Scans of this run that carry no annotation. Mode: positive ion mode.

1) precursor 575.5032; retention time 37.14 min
```
67.0090 [43]
68.8990 [46]
71.0250 [37]
81.0400 [76]
85.0821 [30]
93.0790 [14]
95.1070 [100]
97.0670 [32]
109.1390 [76]
111.0231 [9]
118.9891 [9]
121.1201 [23]
123.1231 [41]
133.1200 [9]
135.0710 [13]
137.1500 [10]
161.0280 [10]
163.1061 [14]
175.0390 [8]
202.1361 [14]
239.0450 [9]
263.2671 [26]
265.2120 [8]
284.1970 [9]
313.2301 [13]
521.8030 [11]
544.6931 [11]
557.4440 [16]
```

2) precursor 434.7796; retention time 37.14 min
```
77.0100 [4]
81.0210 [6]
98.9630 [100]
100.8931 [3]
102.0600 [16]
123.0750 [11]
144.8810 [3]
202.0870 [19]
206.9410 [2]
208.9560 [8]
210.9920 [37]
212.8750 [8]
234.1610 [2]
284.8931 [6]
298.7350 [2]
323.0350 [6]
324.0350 [2]
354.2590 [2]
355.0380 [3]
365.3580 [2]
374.8930 [2]
375.6910 [2]
379.4500 [3]
380.9270 [2]
384.7711 [8]
392.1170 [4]
396.8271 [2]
402.2920 [6]
```

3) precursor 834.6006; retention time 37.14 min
```
125.1250 [1]
146.8720 [3]
184.0970 [100]
185.1060 [2]
575.5870 [1]
629.6280 [2]
650.6431 [2]
651.6041 [16]
775.5200 [6]
```

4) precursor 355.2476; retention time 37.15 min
```
56.9291 [24]
71.0080 [4]
73.0891 [66]
85.0480 [4]
91.0130 [59]
95.1210 [6]
97.0621 [6]
109.0460 [5]
111.0821 [4]
113.0320 [3]
123.0350 [3]
137.1381 [3]
147.0530 [3]
149.0440 [8]
151.0680 [5]
165.0580 [7]
193.0900 [4]
211.1181 [5]
221.1690 [8]
231.1471 [5]
249.1591 [31]
267.1830 [17]
268.9460 [19]
277.0851 [9]
285.0640 [100]
295.1211 [3]
302.9140 [4]
337.3590 [3]
```

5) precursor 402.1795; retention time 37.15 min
```
72.9430 [13]
91.0470 [12]
99.0240 [100]
99.9860 [44]
129.0070 [21]
149.0690 [28]
149.9060 [14]
156.9821 [15]
167.0060 [26]
168.0601 [6]
171.0720 [32]
185.0040 [15]
221.0500 [34]
222.0580 [44]
225.1160 [78]
226.1230 [87]
226.8660 [11]
227.2391 [6]
227.9390 [13]
228.2630 [6]
239.0430 [42]
240.0271 [64]
295.0830 [20]
296.1290 [87]
298.9720 [12]
299.9570 [40]
313.0990 [10]
314.0391 [27]
```

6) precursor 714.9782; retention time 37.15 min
```
355.8350 [16]
370.8770 [11]
382.6900 [15]
383.8280 [100]
398.9341 [23]
399.7560 [10]
425.8170 [91]
440.3460 [20]
440.8670 [26]
441.4090 [11]
466.8621 [9]
467.4030 [9]
467.8990 [91]
472.0471 [8]
482.6951 [22]
483.2501 [8]
494.8291 [10]
509.9530 [97]
513.9020 [39]
520.8721 [15]
535.8280 [10]
541.8591 [31]
562.9770 [24]
563.8620 [20]
578.0081 [65]
591.0360 [14]
591.5040 [8]
605.0480 [42]
```

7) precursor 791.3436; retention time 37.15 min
```
86.0980 [5]
95.0890 [3]
121.1510 [3]
146.9540 [2]
183.9841 [100]
184.9890 [2]
264.2681 [2]
314.3480 [17]
315.3070 [33]
491.3741 [2]
492.3701 [5]
493.3820 [5]
494.5450 [7]
495.4790 [8]
526.4200 [3]
546.4400 [2]
547.4611 [2]
548.4360 [5]
575.3911 [2]
576.0150 [3]
576.5941 [2]
602.6180 [3]
603.5291 [5]
609.4030 [2]
651.6050 [4]
733.4911 [4]
774.4180 [2]
775.3330 [8]
```

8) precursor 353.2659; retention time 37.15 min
```
56.9560 [78]
59.0111 [16]
66.9940 [40]
68.8811 [42]
70.9980 [41]
82.9940 [56]
85.0020 [60]
95.0921 [62]
97.0441 [36]
99.0590 [100]
100.0981 [53]
101.0430 [25]
109.0241 [46]
111.0840 [40]
123.0260 [14]
137.0700 [17]
143.0310 [16]
147.1701 [18]
219.2170 [23]
233.2210 [55]
264.9301 [22]
275.3340 [19]
279.0050 [18]
297.0110 [21]
311.1731 [14]
317.2050 [33]
335.2501 [96]
336.1340 [19]
```

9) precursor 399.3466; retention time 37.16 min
```
54.9600 [13]
56.9021 [54]
58.0200 [15]
83.0090 [18]
85.0571 [24]
88.0780 [64]
101.1100 [31]
102.0701 [19]
111.0650 [35]
123.1001 [20]
129.1090 [30]
130.0000 [13]
137.0690 [13]
147.0281 [19]
151.0861 [18]
165.2020 [16]
193.1480 [15]
199.1100 [40]
211.0950 [16]
221.0281 [27]
239.1661 [27]
249.1830 [65]
267.1761 [100]
277.1830 [61]
295.1830 [53]
357.0291 [21]
358.9771 [18]
372.7740 [96]
```

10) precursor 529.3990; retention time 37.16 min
```
58.0270 [3]
71.0940 [2]
74.0170 [4]
84.9380 [3]
85.9770 [4]
102.0980 [36]
103.0270 [9]
116.0071 [3]
127.0770 [5]
132.8970 [4]
135.1071 [3]
179.0660 [3]
184.0460 [100]
185.1500 [26]
241.0470 [3]
278.0060 [3]
309.2540 [3]
347.3320 [2]
369.2990 [39]
377.1360 [2]
411.4931 [3]
439.2610 [2]
441.2030 [3]
453.2220 [4]
495.4550 [5]
512.3621 [25]
513.2730 [2]
515.3290 [3]
```

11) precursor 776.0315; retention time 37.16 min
```
316.2981 [9]
384.7430 [44]
399.7331 [17]
400.6830 [14]
425.7280 [8]
426.7630 [52]
441.8680 [20]
442.7310 [13]
467.8191 [9]
468.8160 [59]
472.8470 [9]
483.4911 [8]
483.8720 [21]
485.0150 [8]
495.7550 [12]
510.9131 [100]
514.8770 [57]
515.7380 [10]
526.8260 [18]
542.9561 [58]
552.7550 [18]
564.8330 [16]
578.9880 [57]
591.9120 [22]
592.7520 [9]
606.0991 [45]
610.9191 [11]
716.0900 [59]
```

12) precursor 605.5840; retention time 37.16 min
```
69.0100 [6]
71.0600 [5]
80.9650 [8]
82.9960 [8]
85.0291 [7]
95.0400 [11]
97.0601 [6]
109.1260 [7]
110.9821 [6]
121.1260 [3]
123.0271 [4]
135.0450 [5]
149.0311 [3]
225.1670 [10]
247.1570 [4]
252.1911 [4]
265.0450 [3]
267.1340 [3]
284.7290 [3]
298.9471 [3]
299.3321 [90]
334.7021 [3]
345.2890 [3]
346.3541 [98]
429.8441 [3]
479.2520 [3]
570.5630 [100]
587.7820 [6]
```

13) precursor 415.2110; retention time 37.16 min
```
56.9330 [2]
68.9990 [2]
71.0730 [3]
73.0580 [3]
74.0700 [6]
91.1030 [5]
99.1240 [3]
100.1010 [1]
101.9550 [3]
103.1081 [2]
111.1060 [6]
119.1200 [100]
120.0920 [54]
123.1051 [2]
129.0451 [9]
134.9890 [2]
136.0010 [2]
146.8611 [2]
151.0301 [5]
152.0770 [3]
177.1261 [2]
255.2700 [2]
299.1721 [2]
344.8710 [2]
345.9181 [10]
363.1451 [2]
381.0220 [2]
398.3791 [3]
```

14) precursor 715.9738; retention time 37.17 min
```
356.7570 [38]
384.7850 [79]
398.6870 [10]
399.7271 [35]
400.7800 [21]
424.8450 [10]
425.7160 [16]
426.8510 [87]
440.9230 [11]
441.8480 [34]
467.9600 [8]
468.9341 [79]
472.8661 [9]
483.7981 [35]
496.0030 [10]
510.9280 [100]
511.8760 [8]
514.6890 [27]
515.0151 [13]
515.7261 [12]
521.8610 [10]
537.7630 [12]
542.8970 [33]
563.8960 [11]
564.9230 [19]
578.9691 [55]
592.0100 [26]
605.9330 [40]
```

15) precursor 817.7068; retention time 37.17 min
```
80.9460 [2]
83.0561 [3]
86.0540 [3]
86.9930 [1]
95.0321 [1]
97.0960 [2]
111.0460 [2]
121.0800 [2]
122.1400 [1]
124.9640 [3]
135.1710 [3]
147.1870 [2]
184.0960 [100]
185.0441 [17]
186.1080 [8]
263.2800 [1]
285.2360 [1]
311.2900 [2]
519.4490 [8]
520.3760 [10]
520.8620 [2]
545.4570 [5]
546.5540 [13]
552.8990 [3]
573.5150 [3]
574.4531 [11]
758.4850 [4]
799.3121 [1]
```

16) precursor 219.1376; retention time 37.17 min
```
54.9891 [20]
55.9900 [10]
59.0330 [5]
80.9830 [6]
82.9440 [16]
83.9740 [19]
84.8951 [5]
88.9250 [8]
95.0200 [5]
100.1390 [100]
101.0641 [13]
102.0411 [9]
110.9830 [27]
112.0000 [31]
113.9501 [5]
122.9760 [8]
124.0860 [4]
128.0861 [6]
129.0021 [6]
130.0080 [6]
137.9140 [4]
146.9450 [8]
154.9820 [21]
156.0051 [56]
160.1590 [6]
173.0061 [4]
174.0551 [23]
200.1940 [7]
```

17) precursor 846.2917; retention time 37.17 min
```
73.0010 [16]
91.0270 [9]
148.9310 [42]
167.0341 [53]
183.9841 [32]
221.0341 [87]
225.0390 [100]
226.8890 [19]
238.8340 [74]
239.1670 [44]
280.8810 [8]
281.2480 [7]
286.3240 [43]
295.1200 [80]
299.0390 [60]
312.9490 [6]
354.9891 [7]
365.2931 [7]
368.9680 [15]
369.2800 [25]
373.0351 [9]
426.9321 [8]
511.7910 [8]
512.8771 [10]
594.2281 [9]
603.5511 [7]
687.8120 [8]
787.3710 [7]
```

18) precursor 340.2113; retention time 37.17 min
```
56.9400 [100]
68.9301 [26]
83.0880 [26]
84.0870 [22]
85.0530 [26]
95.0591 [26]
97.0160 [30]
98.0450 [17]
110.0510 [29]
111.9250 [18]
121.1541 [25]
135.0740 [17]
137.0320 [21]
149.1111 [28]
151.0691 [17]
165.0791 [29]
193.0600 [28]
209.1200 [31]
210.0681 [61]
213.2110 [46]
221.0110 [38]
227.2180 [46]
230.9631 [24]
249.1900 [69]
267.1520 [30]
283.8960 [22]
305.1740 [19]
326.2910 [19]
```

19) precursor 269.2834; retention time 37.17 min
```
54.9200 [22]
56.9530 [20]
69.0481 [19]
71.0301 [10]
81.0250 [8]
83.0700 [13]
85.0420 [9]
92.9601 [4]
95.1210 [10]
97.0561 [10]
99.0010 [100]
107.0140 [5]
109.1030 [11]
111.1320 [7]
120.9960 [6]
123.1180 [5]
125.0711 [7]
135.1080 [6]
137.0880 [4]
153.0361 [5]
159.0720 [4]
163.1261 [5]
181.0930 [4]
195.1770 [8]
199.0701 [4]
209.1470 [5]
212.9691 [9]
251.0480 [4]
```

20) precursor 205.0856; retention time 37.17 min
```
55.0301 [23]
83.0041 [11]
84.0030 [17]
88.0721 [14]
105.1050 [16]
108.0151 [16]
115.0651 [21]
119.9681 [15]
120.9301 [27]
122.0680 [25]
123.9300 [28]
128.9320 [18]
132.8701 [30]
135.0170 [26]
136.1061 [18]
145.9420 [14]
147.9651 [19]
148.9871 [33]
149.9810 [100]
160.0690 [14]
160.9250 [14]
163.1840 [30]
164.0630 [25]
165.0111 [26]
178.0110 [73]
188.0870 [28]
189.1590 [25]
191.0830 [21]
```

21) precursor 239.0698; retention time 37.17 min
```
55.0710 [13]
56.9990 [58]
58.9870 [17]
69.0380 [16]
71.0100 [17]
72.9950 [34]
80.9721 [23]
83.0471 [17]
85.0620 [11]
89.0421 [31]
91.0270 [79]
95.1080 [37]
97.1110 [14]
105.0120 [42]
109.1300 [25]
119.0321 [13]
121.1260 [12]
133.0410 [19]
137.0751 [12]
148.9600 [14]
155.1450 [10]
161.0300 [15]
163.0820 [19]
165.0081 [12]
179.1240 [18]
193.2290 [13]
211.0930 [13]
221.0871 [100]
```

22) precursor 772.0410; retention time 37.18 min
```
73.0110 [20]
149.1140 [26]
149.9281 [21]
166.9740 [16]
184.1010 [98]
221.0461 [87]
222.1521 [42]
224.9651 [93]
226.1861 [21]
239.0040 [100]
239.7961 [15]
240.1490 [25]
294.9971 [25]
295.3521 [14]
296.2450 [21]
299.0110 [78]
300.0580 [32]
369.1980 [17]
369.9651 [17]
370.3070 [17]
438.9861 [23]
464.8541 [14]
465.8771 [31]
507.9060 [24]
511.8060 [22]
539.8710 [26]
575.7380 [18]
649.4000 [12]
```

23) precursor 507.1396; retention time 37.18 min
```
104.0550 [13]
113.1280 [5]
123.0281 [100]
124.1341 [36]
149.9870 [4]
184.0430 [9]
221.0360 [4]
248.1780 [5]
265.2380 [5]
284.9020 [4]
319.9500 [4]
322.0300 [4]
353.9731 [16]
367.9550 [8]
381.7320 [60]
395.2460 [9]
395.9210 [5]
401.9771 [4]
404.4650 [5]
412.2771 [9]
423.7670 [20]
424.2260 [14]
437.4640 [5]
447.4410 [6]
448.2661 [6]
465.9791 [11]
479.7910 [4]
490.5851 [5]
```

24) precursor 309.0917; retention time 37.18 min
```
57.0260 [23]
59.0051 [100]
68.9230 [4]
81.0901 [4]
83.1070 [6]
95.1210 [6]
97.0701 [7]
105.0140 [3]
109.1070 [5]
112.9990 [4]
117.0491 [8]
123.0900 [42]
136.9880 [2]
147.1491 [2]
160.8571 [2]
175.1010 [2]
191.1300 [3]
207.0920 [3]
214.8590 [3]
215.2220 [2]
225.2330 [2]
232.9811 [2]
235.1491 [2]
249.0110 [3]
251.1761 [5]
262.9740 [2]
267.0320 [3]
291.1581 [5]
```

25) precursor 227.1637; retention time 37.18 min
```
54.9680 [100]
56.9891 [5]
68.9721 [5]
70.9971 [2]
73.0370 [19]
79.0251 [3]
81.0540 [4]
83.1031 [51]
93.0360 [3]
95.0191 [5]
97.1280 [5]
100.0141 [7]
105.0350 [2]
108.0650 [2]
109.1311 [4]
110.9721 [2]
120.0980 [2]
123.1640 [3]
125.0760 [2]
135.1211 [3]
139.0921 [2]
149.0020 [2]
151.0011 [2]
153.0110 [4]
167.1210 [2]
185.0500 [2]
191.1500 [2]
209.0740 [8]
```

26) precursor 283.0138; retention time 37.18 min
```
54.9421 [12]
56.9880 [3]
68.9941 [2]
71.0890 [1]
81.0250 [1]
83.0400 [2]
85.0630 [1]
86.0590 [1]
88.0891 [39]
95.0861 [2]
111.1241 [1]
121.0650 [1]
141.9960 [100]
210.9910 [1]
```

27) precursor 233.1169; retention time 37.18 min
```
54.9741 [13]
56.9260 [100]
58.9991 [17]
67.0151 [11]
69.0070 [26]
74.0450 [14]
79.0340 [11]
80.9850 [14]
93.0680 [27]
95.1040 [24]
105.0350 [24]
109.1221 [11]
121.0380 [32]
123.0810 [11]
134.8230 [12]
135.1280 [20]
144.9940 [10]
148.9801 [28]
159.0710 [31]
163.0251 [19]
175.2010 [11]
177.0300 [85]
178.0251 [19]
187.0461 [30]
191.0541 [40]
205.0531 [25]
215.1961 [34]
217.1800 [26]
```

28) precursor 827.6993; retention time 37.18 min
```
83.0951 [2]
86.0750 [5]
110.9660 [2]
124.9060 [3]
184.0430 [100]
185.1060 [7]
265.0091 [2]
297.0140 [4]
314.1521 [2]
338.9841 [3]
441.4001 [2]
442.4980 [4]
527.3990 [4]
528.2700 [4]
528.6910 [5]
554.1530 [2]
554.5121 [7]
557.5950 [2]
582.7550 [2]
603.5311 [4]
604.1331 [2]
604.6280 [10]
663.7311 [2]
664.6330 [19]
705.4740 [2]
781.5571 [3]
809.6520 [3]
810.0931 [2]
```

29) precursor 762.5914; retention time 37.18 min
```
86.1210 [4]
124.9920 [1]
184.0500 [100]
185.0870 [27]
186.0721 [10]
```

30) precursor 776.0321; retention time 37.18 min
```
142.1771 [22]
386.6850 [77]
402.7560 [21]
428.9341 [56]
440.7530 [16]
443.1021 [16]
444.9380 [17]
470.8770 [60]
474.8451 [17]
485.9850 [48]
497.9401 [19]
512.7290 [43]
513.1030 [63]
514.0461 [28]
515.5790 [18]
515.8880 [16]
516.7250 [51]
517.5220 [16]
528.9140 [18]
538.9510 [18]
544.7950 [86]
545.1370 [33]
581.0730 [55]
593.9560 [26]
605.8621 [17]
607.3350 [14]
607.9760 [50]
717.9640 [100]
```

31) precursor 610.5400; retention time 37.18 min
```
69.0720 [1]
80.9650 [2]
83.0221 [1]
108.9930 [2]
221.1190 [2]
222.9680 [1]
225.1391 [2]
238.9350 [2]
239.3040 [1]
265.0960 [2]
284.7470 [2]
285.0570 [2]
298.9760 [2]
311.3470 [3]
312.1310 [1]
313.3011 [8]
337.0390 [3]
337.3841 [5]
339.1510 [4]
354.9731 [14]
368.3101 [2]
389.8170 [1]
414.9160 [1]
447.4360 [1]
468.7900 [2]
510.8560 [2]
575.4501 [12]
610.5460 [100]
```

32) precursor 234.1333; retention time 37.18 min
```
54.9351 [15]
56.9020 [9]
57.9580 [2]
58.9930 [4]
68.9340 [3]
70.9110 [10]
83.0560 [12]
85.0560 [5]
89.0270 [14]
93.0891 [5]
98.9710 [4]
100.9950 [12]
105.0070 [2]
107.0910 [3]
109.1260 [5]
111.0301 [53]
117.0500 [2]
129.0750 [10]
133.1270 [3]
147.0210 [2]
155.0140 [90]
160.0090 [3]
173.0390 [86]
176.2040 [2]
192.0690 [3]
198.9030 [6]
199.2270 [4]
217.1651 [100]
```

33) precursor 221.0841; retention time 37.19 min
```
54.9680 [3]
57.0040 [5]
69.0290 [3]
72.9670 [15]
74.0080 [2]
75.0321 [7]
83.0011 [2]
88.9891 [3]
91.0380 [14]
93.0770 [7]
95.0080 [3]
97.0240 [2]
105.0460 [3]
107.0660 [3]
109.1200 [4]
121.1010 [5]
135.0830 [2]
139.1180 [2]
145.0750 [2]
149.0040 [100]
162.9100 [3]
165.0920 [2]
167.1170 [2]
176.8861 [4]
181.1550 [2]
195.2250 [2]
205.0401 [3]
209.0211 [7]
```

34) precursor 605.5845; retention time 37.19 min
```
67.0040 [5]
70.9860 [10]
80.9580 [8]
83.0400 [12]
85.0210 [13]
95.1150 [6]
96.9830 [9]
109.0381 [5]
121.0040 [16]
149.1661 [11]
202.0241 [7]
225.1031 [6]
265.2090 [7]
266.2061 [14]
298.7720 [8]
299.2021 [60]
300.2730 [78]
301.2921 [5]
340.2541 [7]
346.2860 [50]
347.3190 [100]
348.0381 [6]
461.1251 [7]
467.4531 [7]
526.7430 [6]
571.4620 [53]
571.7781 [55]
588.6921 [12]
```

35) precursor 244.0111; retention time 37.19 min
```
54.9650 [75]
57.0090 [5]
57.9260 [4]
71.0270 [3]
72.9730 [25]
83.0831 [100]
102.9380 [4]
109.0970 [4]
111.1060 [3]
113.9940 [6]
129.9300 [4]
134.0090 [3]
140.9960 [4]
154.9950 [3]
157.9290 [3]
159.9561 [12]
162.0540 [3]
163.1350 [3]
170.0360 [4]
180.0390 [3]
184.0540 [3]
187.8500 [6]
188.2040 [6]
198.1330 [4]
198.8940 [3]
213.9071 [4]
216.0661 [8]
226.1310 [8]
```

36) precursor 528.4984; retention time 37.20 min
```
85.1040 [1]
86.0760 [6]
102.1150 [19]
103.0751 [7]
104.0540 [70]
124.9790 [2]
184.1090 [100]
258.1200 [1]
262.2930 [1]
346.3660 [2]
452.3401 [1]
511.4130 [16]
```

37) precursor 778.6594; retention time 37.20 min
```
81.0090 [12]
86.0091 [12]
142.1541 [10]
146.9521 [23]
184.0520 [75]
208.1301 [11]
238.9940 [39]
242.9340 [7]
254.0920 [8]
255.0591 [28]
258.9531 [8]
271.0420 [100]
386.1181 [11]
455.5310 [7]
479.2860 [10]
489.2960 [8]
491.3240 [54]
517.6860 [7]
545.9761 [11]
567.0580 [9]
573.4031 [17]
594.9330 [11]
595.5370 [32]
595.9540 [13]
654.3571 [7]
654.7850 [46]
718.7640 [11]
719.5370 [24]
```

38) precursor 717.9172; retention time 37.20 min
```
184.0730 [80]
358.8290 [33]
386.7720 [95]
399.6730 [19]
400.7621 [28]
428.8070 [100]
442.7991 [33]
443.7640 [49]
468.5680 [19]
470.9070 [81]
484.9140 [24]
485.8480 [42]
512.8710 [41]
513.2000 [29]
515.7040 [20]
517.2010 [23]
523.7911 [58]
527.8840 [18]
538.4830 [21]
544.7730 [28]
545.0800 [20]
551.8810 [21]
553.0211 [28]
565.9700 [26]
580.8101 [35]
581.1360 [33]
594.0760 [32]
607.9691 [65]
```

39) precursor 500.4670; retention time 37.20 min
```
55.9350 [2]
56.9640 [2]
58.9210 [4]
74.0350 [100]
86.0140 [1]
86.9961 [2]
102.0490 [4]
123.0630 [2]
184.1181 [3]
185.1341 [5]
203.1080 [14]
255.1931 [2]
357.0390 [2]
384.9561 [2]
388.1050 [2]
398.2840 [3]
398.6640 [2]
401.1230 [2]
408.1780 [1]
412.4380 [2]
429.3240 [2]
440.3630 [2]
443.3611 [2]
444.2660 [8]
447.6840 [4]
458.4801 [2]
465.4540 [1]
483.4221 [2]
```

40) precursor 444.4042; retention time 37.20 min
```
56.9431 [8]
71.0541 [12]
81.0321 [1]
97.0670 [1]
121.0580 [6]
139.0880 [15]
149.0320 [2]
157.0750 [2]
167.0381 [1]
185.0820 [27]
203.1411 [100]
203.9171 [2]
238.8980 [1]
240.0511 [1]
315.1711 [3]
```

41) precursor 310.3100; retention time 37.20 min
```
54.9311 [12]
57.0330 [44]
58.9881 [76]
60.0270 [23]
66.9611 [9]
69.0490 [29]
71.0670 [12]
81.1170 [12]
82.9800 [26]
85.1030 [23]
94.9810 [14]
97.1130 [53]
100.0200 [13]
101.0770 [100]
107.0250 [9]
111.1490 [16]
122.9311 [17]
124.0741 [12]
125.0380 [16]
128.0761 [12]
138.8620 [11]
163.0410 [11]
218.9810 [14]
233.2740 [10]
250.0280 [19]
265.1311 [18]
275.1900 [9]
292.9840 [9]
```

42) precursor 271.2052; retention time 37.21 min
```
54.9961 [30]
56.9380 [49]
69.0170 [24]
70.9510 [35]
81.0900 [19]
83.0240 [15]
85.0550 [21]
88.0811 [42]
95.0730 [30]
97.0200 [20]
99.0530 [23]
100.0680 [19]
109.0870 [50]
121.1581 [16]
123.1330 [33]
130.0641 [49]
135.0730 [16]
142.0370 [100]
147.0600 [40]
159.1170 [25]
161.0090 [17]
169.0100 [18]
173.1110 [17]
197.1501 [29]
211.2370 [20]
215.1320 [29]
229.1270 [30]
252.9440 [18]
```

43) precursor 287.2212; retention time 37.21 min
```
54.9821 [22]
56.9960 [16]
62.9540 [12]
69.0551 [42]
70.9591 [14]
72.9361 [14]
83.0510 [14]
97.1270 [13]
99.0870 [100]
109.0580 [13]
111.0891 [37]
113.1430 [11]
121.1080 [17]
123.1210 [24]
124.9631 [15]
129.0291 [12]
135.1200 [10]
143.1520 [11]
146.9751 [17]
149.0590 [22]
158.9800 [14]
161.0040 [30]
161.9360 [14]
170.9511 [11]
175.0730 [12]
201.0201 [13]
241.0920 [18]
269.0201 [25]
```

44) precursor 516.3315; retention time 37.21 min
```
73.9351 [5]
81.1170 [2]
85.1050 [7]
88.1241 [2]
90.0400 [5]
102.1070 [100]
119.0321 [23]
122.9691 [4]
127.1270 [3]
135.0580 [5]
285.2720 [2]
327.2190 [10]
329.9691 [2]
347.3090 [3]
355.1050 [22]
379.2220 [2]
384.7460 [3]
387.7750 [3]
391.8381 [5]
403.2360 [5]
414.3560 [3]
415.1590 [9]
451.3081 [2]
460.0880 [3]
463.2640 [2]
465.8120 [4]
481.2920 [3]
499.3690 [2]
```

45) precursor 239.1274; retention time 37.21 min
```
42.9380 [8]
55.0130 [13]
56.9571 [47]
58.9320 [11]
69.0370 [13]
73.0201 [43]
81.0320 [23]
85.0370 [16]
89.0520 [32]
91.0360 [61]
93.0281 [7]
95.0790 [26]
96.9880 [10]
105.0350 [35]
109.0970 [19]
111.1110 [7]
119.0260 [8]
121.0440 [9]
122.9660 [19]
133.0520 [20]
137.0930 [15]
148.9590 [13]
150.9700 [17]
156.9650 [8]
162.9330 [9]
164.8821 [11]
179.1550 [9]
221.0970 [100]
```

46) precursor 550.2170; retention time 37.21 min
```
149.0220 [8]
221.0370 [9]
222.1451 [11]
223.0831 [13]
223.9201 [7]
225.0780 [6]
226.0661 [7]
227.0031 [6]
239.0430 [16]
240.1261 [18]
241.1060 [9]
242.1850 [6]
296.0381 [9]
297.1630 [5]
301.0780 [8]
313.0511 [5]
356.7990 [69]
370.0321 [6]
372.1560 [7]
385.0660 [61]
425.8840 [5]
426.3670 [4]
426.8210 [100]
427.3730 [7]
440.9211 [10]
468.9091 [75]
497.2970 [14]
510.8570 [32]
```

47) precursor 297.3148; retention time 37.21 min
```
54.9650 [33]
57.0130 [28]
68.9940 [18]
71.0361 [19]
73.0180 [16]
81.0830 [28]
83.0300 [22]
85.0780 [16]
90.9861 [29]
93.0220 [12]
97.0370 [15]
109.0871 [11]
111.0531 [14]
121.0170 [10]
123.0040 [13]
133.0840 [13]
134.9731 [11]
139.0170 [8]
149.0370 [6]
224.9630 [31]
226.0550 [13]
226.9050 [100]
229.0130 [11]
237.1741 [6]
251.1310 [7]
279.1620 [13]
280.9880 [7]
282.9980 [11]
```

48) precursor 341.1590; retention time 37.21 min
```
56.9810 [18]
67.0040 [3]
69.0210 [5]
71.0970 [10]
73.0171 [78]
74.9031 [2]
81.0960 [7]
83.0190 [4]
85.1100 [9]
89.0740 [2]
90.9700 [77]
95.0920 [4]
97.0910 [4]
99.0001 [100]
109.0710 [4]
111.0541 [3]
125.0320 [3]
135.1290 [3]
141.0380 [2]
170.9891 [2]
175.0430 [2]
177.2110 [3]
184.1850 [2]
211.0290 [3]
225.1610 [2]
299.0591 [3]
323.1201 [5]
324.9440 [24]
```

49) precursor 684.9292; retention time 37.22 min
```
73.0630 [25]
90.9590 [17]
167.1420 [15]
220.8240 [14]
225.0890 [23]
225.9151 [13]
238.8770 [14]
285.1870 [16]
299.0650 [31]
325.9831 [14]
340.9731 [16]
342.0260 [16]
355.1271 [50]
356.0581 [81]
359.0190 [75]
359.9680 [52]
411.3040 [26]
429.1120 [35]
430.1950 [100]
467.5571 [32]
507.3310 [20]
510.8130 [21]
518.8560 [22]
532.7810 [12]
534.6241 [13]
553.0240 [31]
620.9300 [19]
643.3661 [20]
```

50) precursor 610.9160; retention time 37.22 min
```
72.9760 [7]
149.0000 [13]
166.9761 [9]
222.1391 [16]
239.2141 [11]
240.2660 [8]
284.8510 [21]
286.0691 [9]
298.8350 [10]
300.1171 [16]
313.3910 [8]
355.0830 [95]
356.1320 [100]
384.6780 [15]
399.7720 [7]
400.9241 [13]
416.0601 [6]
426.6870 [15]
426.9950 [18]
441.8670 [17]
468.7210 [27]
483.7860 [8]
490.0620 [7]
510.8990 [14]
542.8240 [9]
543.1951 [7]
575.5770 [11]
610.9070 [27]
```

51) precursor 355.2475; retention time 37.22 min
```
56.9931 [48]
71.0630 [18]
72.9901 [79]
74.0360 [39]
83.1130 [14]
85.0120 [10]
90.9940 [72]
91.9850 [26]
97.0500 [14]
102.0101 [7]
109.0241 [7]
113.0770 [6]
121.0171 [12]
147.1911 [7]
165.0691 [11]
178.9720 [6]
232.0400 [7]
249.1910 [40]
250.1590 [15]
253.0791 [10]
268.1420 [15]
269.0950 [6]
270.0100 [19]
278.2271 [14]
284.9540 [41]
285.3570 [7]
286.0070 [100]
339.2901 [7]
```

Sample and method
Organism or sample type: Homo sapiens
Mass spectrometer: Orbitrap Eclipse
Sample: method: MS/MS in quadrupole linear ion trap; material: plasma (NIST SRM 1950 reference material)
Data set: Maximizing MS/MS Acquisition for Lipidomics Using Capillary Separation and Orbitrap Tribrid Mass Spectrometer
